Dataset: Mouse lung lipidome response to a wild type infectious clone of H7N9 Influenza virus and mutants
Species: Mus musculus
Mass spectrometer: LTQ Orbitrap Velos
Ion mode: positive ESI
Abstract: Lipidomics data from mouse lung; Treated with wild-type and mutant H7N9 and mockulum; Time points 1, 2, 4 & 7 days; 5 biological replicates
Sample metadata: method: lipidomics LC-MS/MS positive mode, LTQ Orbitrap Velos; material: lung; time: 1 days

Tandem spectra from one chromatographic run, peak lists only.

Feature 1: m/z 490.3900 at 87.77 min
[
[259.1654,10]
[269.1525,9]
[330.2607,10]
[391.3077,56]
[402.3146,13]
[405.3225,10]
[427.3878,11]
[430.4874,21]
[431.3631,18]
[432.3946,17]
[433.4034,11]
[445.3760,60]
[446.4138,13]
[450.1230,19]
[455.3690,15]
[471.3999,8]
[472.4426,100]
[473.3286,65]
]

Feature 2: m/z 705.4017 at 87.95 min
[
[100.1119,5]
[123.0406,6]
[130.0824,4]
[137.0572,4]
[172.1605,3]
[181.0837,7]
[184.0721,30]
[195.0972,4]
[253.1393,3]
[255.1191,7]
[259.0634,100]
[313.1626,4]
[327.0750,4]
[453.2183,12]
[469.3266,26]
[579.3548,12]
[597.1721,3]
[688.7034,3]
]

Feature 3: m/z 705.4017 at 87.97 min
[
[184.0597,3]
[258.9827,59]
[469.3217,100]
[531.4604,3]
[573.4948,2]
[575.3738,3]
[579.3394,7]
[617.4145,3]
[631.6033,4]
[645.5112,11]
[647.6104,2]
[673.5085,2]
[686.7365,7]
[687.6163,13]
[688.5001,2]
]

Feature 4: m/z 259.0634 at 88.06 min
[
[95.0918,9]
[135.1037,8]
[141.1101,16]
[156.9607,49]
[161.1094,13]
[163.1975,9]
[171.1632,18]
[183.1195,8]
[185.2094,17]
[199.1386,35]
[201.2067,25]
[203.1682,10]
[214.2047,11]
[215.0848,8]
[217.0252,93]
[226.9220,8]
[241.2168,86]
[242.1753,100]
]

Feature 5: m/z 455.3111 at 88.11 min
[
[193.1172,14]
[209.0307,19]
[261.1341,13]
[267.1854,20]
[295.2203,12]
[309.2039,13]
[315.1352,35]
[323.2643,16]
[325.1452,42]
[329.2156,33]
[341.2247,12]
[356.3232,12]
[367.1860,23]
[381.2845,25]
[395.3132,35]
[397.2527,17]
[437.3907,100]
[438.3370,43]
]

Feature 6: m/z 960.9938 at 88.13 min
[
[309.2175,9]
[396.1568,5]
[502.4667,6]
[522.3560,5]
[729.7726,9]
[744.2828,5]
[756.6589,8]
[768.7344,8]
[875.8835,5]
[878.9712,8]
[898.0529,5]
[900.8452,23]
[901.7974,15]
[902.8790,46]
[926.0095,43]
[942.8856,47]
[943.8660,100]
[944.8337,6]
]

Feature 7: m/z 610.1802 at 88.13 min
[
[149.0442,45]
[167.0543,9]
[221.0832,47]
[225.0414,6]
[239.0936,25]
[255.2305,4]
[266.9981,13]
[268.9776,5]
[281.0500,32]
[283.2616,21]
[285.0083,100]
[299.0605,43]
[311.2910,4]
[344.9747,15]
[355.0683,62]
[400.9832,23]
[415.0334,5]
[418.9935,15]
]

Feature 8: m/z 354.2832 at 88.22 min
[
[103.0699,100]
[175.0687,68]
[337.2467,26]
]

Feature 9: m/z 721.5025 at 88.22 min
[
[95.0846,6]
[102.0392,5]
[140.0380,6]
[140.8537,5]
[158.1553,6]
[181.0821,9]
[182.0287,6]
[184.0723,100]
[185.0763,13]
[191.8869,5]
[563.8696,6]
[632.1816,6]
]

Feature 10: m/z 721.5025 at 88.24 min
[
[184.1070,16]
[469.4337,17]
[475.4898,22]
[517.3040,20]
[533.3940,18]
[575.5647,22]
[578.6646,20]
[621.3979,16]
[623.5847,29]
[633.5055,27]
[657.0793,18]
[661.6096,76]
[663.7471,44]
[664.6477,16]
[676.6869,18]
[702.7871,33]
[703.6353,100]
[704.6479,33]
]

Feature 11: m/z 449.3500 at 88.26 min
[
[95.0857,5]
[100.1111,4]
[109.1012,11]
[121.1008,4]
[123.0408,5]
[123.1156,8]
[149.0226,6]
[150.0255,7]
[151.1495,6]
[184.9832,4]
[201.9886,5]
[267.7388,4]
[361.2748,5]
[387.3338,4]
[389.2292,6]
[410.8836,4]
[431.3128,7]
[449.3566,100]
]

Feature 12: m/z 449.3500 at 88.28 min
[
[99.0596,26]
[100.0879,13]
[141.0822,71]
[142.0970,50]
[143.1287,17]
[288.9919,34]
[290.1696,100]
[291.1832,83]
[308.2076,21]
[309.2075,38]
[361.3805,8]
[375.3147,8]
[389.3547,34]
[391.3469,12]
[404.2274,7]
[431.3945,74]
[432.3078,10]
[433.2100,13]
]

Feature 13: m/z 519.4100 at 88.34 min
[
[181.0764,7]
[195.1482,8]
[255.1072,12]
[281.2026,8]
[311.2651,7]
[327.2632,10]
[387.2929,8]
[431.4645,8]
[445.3381,19]
[459.4755,33]
[461.2154,36]
[473.4905,8]
[474.3765,7]
[475.4501,6]
[483.5845,9]
[500.5982,8]
[501.4904,100]
[502.4240,22]
]

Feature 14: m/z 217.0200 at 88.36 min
[
[111.1325,13]
[115.1092,4]
[129.0881,6]
[143.0770,5]
[155.1516,50]
[157.1503,61]
[158.0025,38]
[159.1203,9]
[160.0904,5]
[171.1106,6]
[173.0557,70]
[174.1119,6]
[175.0894,22]
[175.9830,69]
[185.0725,13]
[189.1313,16]
[199.1767,100]
[200.0504,17]
]

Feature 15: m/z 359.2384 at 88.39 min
[
[211.1845,8]
[223.0259,10]
[237.2170,9]
[247.2219,10]
[255.2518,15]
[271.2758,29]
[285.1868,20]
[296.2041,8]
[299.2238,46]
[300.9650,15]
[303.2569,12]
[313.2434,10]
[314.2038,22]
[315.2237,10]
[317.0384,9]
[324.2191,11]
[341.2439,100]
[342.3198,41]
]

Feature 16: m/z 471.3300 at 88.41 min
[
[209.0998,18]
[270.2802,30]
[271.2699,38]
[281.1269,18]
[283.0948,22]
[309.1846,19]
[311.1139,17]
[330.1704,18]
[331.1752,28]
[339.2431,15]
[341.1628,33]
[383.2173,28]
[397.2675,27]
[411.2988,38]
[413.2188,44]
[426.4927,18]
[453.3863,100]
[454.3474,38]
]

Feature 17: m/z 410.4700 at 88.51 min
[
[216.9540,78]
[267.2623,7]
[280.2681,9]
[294.9675,7]
[296.1682,5]
[323.2539,6]
[325.1733,8]
[333.2110,5]
[350.2857,37]
[351.2020,12]
[352.2570,12]
[365.3462,12]
[368.1494,8]
[369.1068,7]
[374.3431,10]
[375.2305,9]
[392.2625,100]
[393.2222,67]
]

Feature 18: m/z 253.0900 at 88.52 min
[
[95.0852,4]
[100.1118,5]
[108.9261,55]
[109.1008,3]
[116.9676,7]
[123.1165,2]
[126.9366,12]
[132.9623,17]
[150.9727,5]
[168.9832,100]
[179.0669,6]
[193.0018,2]
[193.1217,2]
[195.0351,5]
[195.0996,3]
[211.0297,23]
[217.1577,3]
[235.1662,4]
]

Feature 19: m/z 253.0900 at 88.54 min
[
[123.1255,4]
[135.1351,2]
[139.1174,3]
[151.1005,3]
[168.8702,5]
[175.1338,2]
[179.2146,6]
[193.0054,15]
[195.0581,17]
[197.1960,3]
[207.2329,11]
[210.2068,3]
[211.0388,100]
[217.2061,12]
[225.2313,2]
[235.1738,66]
[236.2260,5]
]

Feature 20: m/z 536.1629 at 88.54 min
[
[100.1117,3]
[147.0648,4]
[149.0441,72]
[167.0546,18]
[221.0834,12]
[223.0625,10]
[225.0416,8]
[239.0937,6]
[281.0498,75]
[299.0603,100]
[326.9637,7]
[341.0162,7]
[344.9745,33]
[358.8426,3]
[359.0269,14]
[415.0348,17]
[417.8560,11]
[476.8694,4]
]

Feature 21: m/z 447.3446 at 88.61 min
[
[85.0742,18]
[99.0700,15]
[141.0710,66]
[148.9048,8]
[289.0542,100]
[307.1470,34]
[431.1946,2]
]

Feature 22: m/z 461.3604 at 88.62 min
[
[100.1121,8]
[123.0413,3]
[137.0570,3]
[149.0226,100]
[155.1637,3]
[181.0836,4]
[195.0268,3]
[195.0990,4]
[197.0748,4]
[255.1183,11]
[261.3084,3]
[269.1358,7]
[291.8123,2]
[313.1577,4]
[329.1564,6]
[387.1663,9]
[405.1948,3]
[461.3548,21]
]

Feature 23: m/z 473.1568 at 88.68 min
[
[103.0750,17]
[116.9674,16]
[123.0408,5]
[181.0824,6]
[193.0828,4]
[195.0349,100]
[209.0777,7]
[237.0819,41]
[255.1184,5]
[267.1187,10]
[281.1348,5]
[296.9405,13]
[313.1596,3]
[325.1613,5]
[341.1580,7]
[361.1559,11]
[399.2008,3]
[417.2173,11]
]

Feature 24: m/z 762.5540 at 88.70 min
[
[100.1117,100]
[124.9990,2]
[184.0722,90]
[185.0760,4]
[495.2642,8]
[551.3255,16]
[607.3881,11]
[663.4461,3]
]

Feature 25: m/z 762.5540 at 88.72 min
[
[183.9645,16]
[505.1082,3]
[506.2372,2]
[507.2541,2]
[607.4421,10]
[621.6706,3]
[632.3879,2]
[663.4890,100]
[664.1740,4]
[702.4437,5]
[704.5262,3]
[743.6652,3]
[744.6344,8]
[745.5244,4]
]

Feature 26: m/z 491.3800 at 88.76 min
[
[195.1657,7]
[255.0993,8]
[329.1627,6]
[391.4045,8]
[392.4351,10]
[403.2775,32]
[417.4016,13]
[431.3676,38]
[432.3601,7]
[433.3619,21]
[435.4259,10]
[445.6561,12]
[446.4720,11]
[450.1496,12]
[472.7880,6]
[473.4478,100]
[474.3969,20]
[482.9270,11]
]

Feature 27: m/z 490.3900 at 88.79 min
[
[272.2221,9]
[391.3165,70]
[401.2224,11]
[402.3161,18]
[403.4160,14]
[427.1960,26]
[430.3386,31]
[431.1712,9]
[432.2881,27]
[445.2984,86]
[448.2997,13]
[450.0654,16]
[454.1526,10]
[455.2787,18]
[462.5122,15]
[471.4680,12]
[472.4927,100]
[473.3910,55]
]

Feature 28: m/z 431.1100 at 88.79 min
[
[98.9838,100]
[208.9520,41]
[210.9490,21]
[227.0410,2]
[311.2931,2]
[316.9244,7]
[318.9203,4]
[320.9178,8]
[343.0145,5]
[361.0245,6]
]

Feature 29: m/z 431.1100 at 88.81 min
[
[195.1937,2]
[208.9546,14]
[211.0063,7]
[237.0464,39]
[259.1728,2]
[283.0965,3]
[311.3265,3]
[318.9092,44]
[320.8882,100]
[321.8966,5]
[340.9918,2]
[341.9087,3]
[343.0220,17]
[357.2167,4]
[371.2046,9]
[373.1624,4]
[413.4093,16]
[414.2919,3]
]

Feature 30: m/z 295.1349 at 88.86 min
[
[123.0623,8]
[137.1447,5]
[149.1394,4]
[181.1204,3]
[183.1495,5]
[207.1992,6]
[221.1642,6]
[235.2311,16]
[237.1164,100]
[239.2032,4]
[249.2955,9]
[253.0820,8]
[259.1605,9]
[263.2162,4]
[267.2674,6]
[276.2573,4]
[277.2306,80]
[278.2358,10]
]

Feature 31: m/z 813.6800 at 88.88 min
[
[183.9775,100]
[606.7549,3]
[628.5188,32]
[670.0385,4]
[673.6273,4]
[683.5518,4]
[725.7410,4]
[726.7007,7]
[728.5630,4]
[751.8276,4]
[753.0322,4]
[753.7371,16]
[754.8635,16]
[755.7141,12]
[756.6213,7]
[767.8503,7]
[795.6527,61]
[796.7429,8]
]

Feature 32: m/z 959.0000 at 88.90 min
[
[519.5010,36]
[631.7279,28]
[671.6399,26]
[765.1615,23]
[828.7281,40]
[874.2828,25]
[885.0720,54]
[895.2697,50]
[896.7942,23]
[898.8569,62]
[899.7374,38]
[900.9229,72]
[913.1562,31]
[915.2456,25]
[922.9917,29]
[940.1925,26]
[940.9369,100]
[941.9380,100]
]

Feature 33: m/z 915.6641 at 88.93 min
[
[469.3560,100]
[470.2304,2]
[833.8762,2]
[855.8748,8]
[896.9888,5]
[897.9634,8]
[898.7477,3]
]

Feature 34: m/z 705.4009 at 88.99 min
[
[137.0566,5]
[181.0816,7]
[184.0723,28]
[195.0974,4]
[197.0785,4]
[206.8552,3]
[255.1177,5]
[259.0634,100]
[295.1529,3]
[327.0701,4]
[363.2210,4]
[453.2139,8]
[469.3265,27]
[481.8981,3]
[495.2548,4]
[579.3584,10]
[611.1013,3]
[705.3954,10]
]

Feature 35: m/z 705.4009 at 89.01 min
[
[258.9888,60]
[269.2003,2]
[469.4000,100]
[517.3985,2]
[564.6057,3]
[573.5642,2]
[579.4268,9]
[617.6075,4]
[631.5259,6]
[645.4548,8]
[646.3318,2]
[647.5893,5]
[686.6872,3]
[687.6335,15]
]

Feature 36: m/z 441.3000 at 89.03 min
[
[129.0821,15]
[181.1040,12]
[251.1813,14]
[253.1236,12]
[267.2145,15]
[269.2812,28]
[283.2646,22]
[309.1860,19]
[311.1520,23]
[315.2142,29]
[353.3176,14]
[367.1514,20]
[381.2312,49]
[383.1331,27]
[405.4238,12]
[422.2955,16]
[423.3304,100]
[424.3566,23]
]

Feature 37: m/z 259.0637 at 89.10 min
[
[147.0540,8]
[151.1232,12]
[156.9910,26]
[177.1196,5]
[185.1838,10]
[193.2357,5]
[195.1136,10]
[199.1395,14]
[201.1760,11]
[213.1952,7]
[215.1930,14]
[217.1149,90]
[227.2696,9]
[229.2195,5]
[231.2490,17]
[241.1819,100]
[242.1415,62]
[245.1288,5]
]

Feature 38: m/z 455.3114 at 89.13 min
[
[209.0760,32]
[237.1757,16]
[261.1780,13]
[267.2133,28]
[281.2403,17]
[307.2183,12]
[315.2727,29]
[323.3047,24]
[325.2167,33]
[329.2849,41]
[381.3055,29]
[395.3322,52]
[397.1695,37]
[410.4115,16]
[413.0904,16]
[419.3271,19]
[437.3915,100]
[438.3719,48]
]

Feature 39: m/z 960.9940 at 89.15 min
[
[661.3925,7]
[756.8118,8]
[766.8865,5]
[786.8954,9]
[789.7047,4]
[858.3940,5]
[873.4873,5]
[901.3285,26]
[902.2517,5]
[902.9292,23]
[918.0460,5]
[925.0018,9]
[925.9600,33]
[928.7898,5]
[934.1525,4]
[942.9457,36]
[943.9149,100]
[960.9946,73]
]

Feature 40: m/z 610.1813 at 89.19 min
[
[149.0440,17]
[167.0545,4]
[221.0831,26]
[225.0410,3]
[239.0934,14]
[266.9974,4]
[281.0497,14]
[283.2618,10]
[285.0081,33]
[299.0601,20]
[344.9742,5]
[355.0679,100]
[400.9826,11]
[415.0342,10]
[418.9934,6]
]

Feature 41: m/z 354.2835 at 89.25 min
[
[103.0889,100]
[175.0525,71]
[337.2735,31]
]

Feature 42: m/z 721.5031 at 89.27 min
[
[103.9759,5]
[119.9930,5]
[123.0030,5]
[123.0415,9]
[146.9061,5]
[177.2273,5]
[181.0824,8]
[184.0722,100]
[185.0757,15]
[197.0798,6]
[208.8965,7]
[229.0432,5]
[231.8717,6]
[232.7678,6]
[255.1180,7]
[278.2007,7]
[370.4498,6]
[446.4189,6]
]

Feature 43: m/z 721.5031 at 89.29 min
[
[184.0344,21]
[461.4328,15]
[515.4990,13]
[533.5204,18]
[535.5526,17]
[589.3873,32]
[591.4437,15]
[605.5751,16]
[623.6498,36]
[636.5043,14]
[647.6025,17]
[661.5564,75]
[663.6779,14]
[675.6833,18]
[676.7148,25]
[685.5912,23]
[703.4867,100]
[704.6538,20]
]

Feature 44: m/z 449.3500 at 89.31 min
[
[95.0848,7]
[109.1006,8]
[121.0991,4]
[123.1157,10]
[145.0005,3]
[149.0224,8]
[150.0261,8]
[165.1617,3]
[180.2158,3]
[182.2060,3]
[281.1678,3]
[344.8580,3]
[350.0189,3]
[361.2755,4]
[366.8795,4]
[413.3374,3]
[431.3135,11]
[449.3558,100]
]

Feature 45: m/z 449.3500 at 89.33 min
[
[141.0891,66]
[142.1200,57]
[143.1274,19]
[289.1440,41]
[290.1719,100]
[291.1489,94]
[307.2568,8]
[308.1866,31]
[309.2355,38]
[361.3496,10]
[375.4428,8]
[387.3674,6]
[389.3009,44]
[391.2820,17]
[413.4189,6]
[431.4019,80]
[432.4382,15]
[433.2241,14]
]

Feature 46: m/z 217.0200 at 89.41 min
[
[111.1335,11]
[121.1528,5]
[143.0529,4]
[155.0495,29]
[156.0417,6]
[157.1079,47]
[158.0453,33]
[159.0120,9]
[161.0600,10]
[173.0536,39]
[174.1519,9]
[175.1542,24]
[176.0043,39]
[184.9857,9]
[189.1599,5]
[198.0364,8]
[199.0602,100]
[200.0742,23]
]

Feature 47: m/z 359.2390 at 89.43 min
[
[123.0857,20]
[137.0836,20]
[233.2923,11]
[239.1566,13]
[253.1282,12]
[255.1124,12]
[261.1683,10]
[271.1646,26]
[285.2282,16]
[287.2263,11]
[296.2867,10]
[297.1516,11]
[299.1472,35]
[303.1656,12]
[314.2993,23]
[317.1757,19]
[341.2308,100]
[342.1341,59]
]

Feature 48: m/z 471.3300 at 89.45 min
[
[209.0193,36]
[239.2362,21]
[267.2203,22]
[270.2920,27]
[271.2377,44]
[283.1465,27]
[323.2981,29]
[325.1567,22]
[330.1887,36]
[331.1639,48]
[339.2331,29]
[341.1639,50]
[383.1634,30]
[397.2965,56]
[411.1900,49]
[413.3198,68]
[453.3590,100]
[454.3936,36]
]

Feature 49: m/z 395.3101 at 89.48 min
[
[109.0157,11]
[123.1397,10]
[137.0411,8]
[151.1348,10]
[193.1619,8]
[209.0707,6]
[235.2043,5]
[265.1905,6]
[275.3260,5]
[281.1710,5]
[307.2256,7]
[321.3679,6]
[335.2987,28]
[337.2262,8]
[351.2285,6]
[359.4050,17]
[377.2708,100]
[378.2796,11]
]

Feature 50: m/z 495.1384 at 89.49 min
[
[259.0637,100]
[383.1389,9]
[439.2016,17]
]

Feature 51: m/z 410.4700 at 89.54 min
[
[123.0816,9]
[216.9636,85]
[223.1271,7]
[278.1886,8]
[298.1573,7]
[323.2008,8]
[329.2823,8]
[338.2902,6]
[350.2311,23]
[351.2125,12]
[352.2640,11]
[353.2225,12]
[365.3800,10]
[369.3322,9]
[374.3917,8]
[375.3637,10]
[392.3327,100]
[393.2617,52]
]

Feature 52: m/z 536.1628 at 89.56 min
[
[100.1117,4]
[147.0650,3]
[149.0441,58]
[167.0546,14]
[221.0829,11]
[223.0623,11]
[225.0419,4]
[239.0939,5]
[281.0499,74]
[299.0604,100]
[326.9641,5]
[341.0160,10]
[344.9746,23]
[355.0673,3]
[359.0266,16]
[415.0348,48]
[417.8549,8]
[476.8689,11]
]

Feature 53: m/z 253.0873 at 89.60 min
[
[59.0906,5]
[123.0371,4]
[137.1494,2]
[151.0996,3]
[165.0436,3]
[169.0592,7]
[177.1825,3]
[179.1331,4]
[192.9754,13]
[195.0177,12]
[197.1597,4]
[207.1725,7]
[210.9550,100]
[217.2183,14]
[225.1758,3]
[235.1334,56]
[236.1447,3]
]

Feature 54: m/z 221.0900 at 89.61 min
[
[90.9519,1]
[102.9520,1]
[104.9676,3]
[116.9675,2]
[118.9832,32]
[132.9987,2]
[136.9938,1]
[160.9259,2]
[161.0298,29]
[179.0403,8]
[221.0867,100]
]

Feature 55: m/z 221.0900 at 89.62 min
[
[97.1220,4]
[119.0792,2]
[121.0538,5]
[123.1351,5]
[133.1016,5]
[136.9933,10]
[159.1479,2]
[161.0879,30]
[162.0161,7]
[163.0709,12]
[165.0180,9]
[175.1642,11]
[177.1267,8]
[178.0234,3]
[179.1371,17]
[193.1295,4]
[203.1005,100]
[204.0833,6]
]

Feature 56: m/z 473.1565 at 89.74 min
[
[103.0751,18]
[116.9675,18]
[123.0411,6]
[123.0807,3]
[181.0821,6]
[195.0349,100]
[195.0982,5]
[197.0774,3]
[209.0771,4]
[237.0817,41]
[251.1260,3]
[255.1191,9]
[267.1178,7]
[296.9412,12]
[325.1620,6]
[341.1580,5]
[361.1565,7]
[417.2187,10]
]

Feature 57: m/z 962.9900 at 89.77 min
[
[311.1993,41]
[543.1050,11]
[613.5946,13]
[689.5028,16]
[691.4740,11]
[769.0856,20]
[782.8425,13]
[874.8477,17]
[878.1425,13]
[889.5367,11]
[902.6160,29]
[903.6613,12]
[905.0044,59]
[908.9296,12]
[927.8536,30]
[932.7965,13]
[944.7649,54]
[945.8175,100]
]

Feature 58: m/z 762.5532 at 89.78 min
[
[100.1118,100]
[124.9994,3]
[184.0724,90]
[185.0761,4]
[495.2634,10]
[551.3262,15]
[607.3880,9]
]

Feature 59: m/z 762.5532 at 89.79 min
[
[184.0471,16]
[607.4878,9]
[663.4594,100]
[664.4493,2]
[702.6056,4]
[704.4266,3]
[719.5570,2]
[744.7001,10]
[745.8197,3]
]

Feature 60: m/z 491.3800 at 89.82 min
[
[255.1035,7]
[291.1553,6]
[333.0574,10]
[389.3908,6]
[392.3383,8]
[403.2631,19]
[417.2753,12]
[431.3222,38]
[432.3324,7]
[433.2855,11]
[435.3195,11]
[446.3651,9]
[447.2424,7]
[449.9547,14]
[455.2566,10]
[473.3665,100]
[474.3872,15]
[482.9753,11]
]

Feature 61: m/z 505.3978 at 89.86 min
[
[283.1360,7]
[311.1562,9]
[391.4630,7]
[401.2227,8]
[406.2304,7]
[417.2267,19]
[423.1918,7]
[431.3750,25]
[445.3857,24]
[446.7240,16]
[447.4138,10]
[459.4223,9]
[460.3181,12]
[461.3576,7]
[486.7046,13]
[487.4444,100]
[488.3091,15]
[497.1046,21]
]

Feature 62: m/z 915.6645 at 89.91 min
[
[469.3470,100]
[809.7605,2]
[830.6357,3]
[855.8105,5]
[857.3344,4]
[897.0944,6]
[897.9537,10]
[898.8320,2]
]

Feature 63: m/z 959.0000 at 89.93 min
[
[576.8523,12]
[631.7352,14]
[765.3026,16]
[773.5913,14]
[789.5854,25]
[798.7107,19]
[805.6497,14]
[841.6470,17]
[843.0020,17]
[845.4446,12]
[887.4058,18]
[899.0078,66]
[899.9435,24]
[900.9500,30]
[913.9613,19]
[923.0062,24]
[940.8706,100]
[941.8762,61]
]

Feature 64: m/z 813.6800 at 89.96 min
[
[183.9712,100]
[207.9554,5]
[606.6429,4]
[627.6459,5]
[628.5645,28]
[630.5895,5]
[667.5764,4]
[673.6021,6]
[725.7179,8]
[726.8174,5]
[728.4768,8]
[753.6511,22]
[754.6808,14]
[755.7605,15]
[756.6583,6]
[794.8778,16]
[795.7488,54]
[796.4879,11]
]

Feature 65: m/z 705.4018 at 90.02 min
[
[97.0993,3]
[123.1168,3]
[181.0825,9]
[184.0724,22]
[185.0769,3]
[193.0820,3]
[195.0984,8]
[211.0947,4]
[237.1084,3]
[255.1223,4]
[259.0635,100]
[449.2883,4]
[453.2144,4]
[469.3268,25]
[512.8956,4]
[552.0566,3]
[574.1058,3]
[579.3514,9]
]

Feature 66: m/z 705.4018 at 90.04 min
[
[184.0432,3]
[259.0334,57]
[461.4270,3]
[469.3966,100]
[559.5998,3]
[573.4740,4]
[575.5313,2]
[579.5101,5]
[587.6140,2]
[631.4913,4]
[645.6621,7]
[647.5901,3]
[673.5605,2]
[687.0453,6]
[687.7672,12]
[688.7460,2]
]

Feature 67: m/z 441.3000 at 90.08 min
[
[237.0934,16]
[255.1248,17]
[259.0023,19]
[267.1789,14]
[269.1209,53]
[283.2515,34]
[309.1792,22]
[311.1749,35]
[315.2307,39]
[323.1689,16]
[353.2062,16]
[367.2914,31]
[381.2015,63]
[383.3050,19]
[395.4709,17]
[405.3368,21]
[423.3482,100]
[424.3162,44]
]
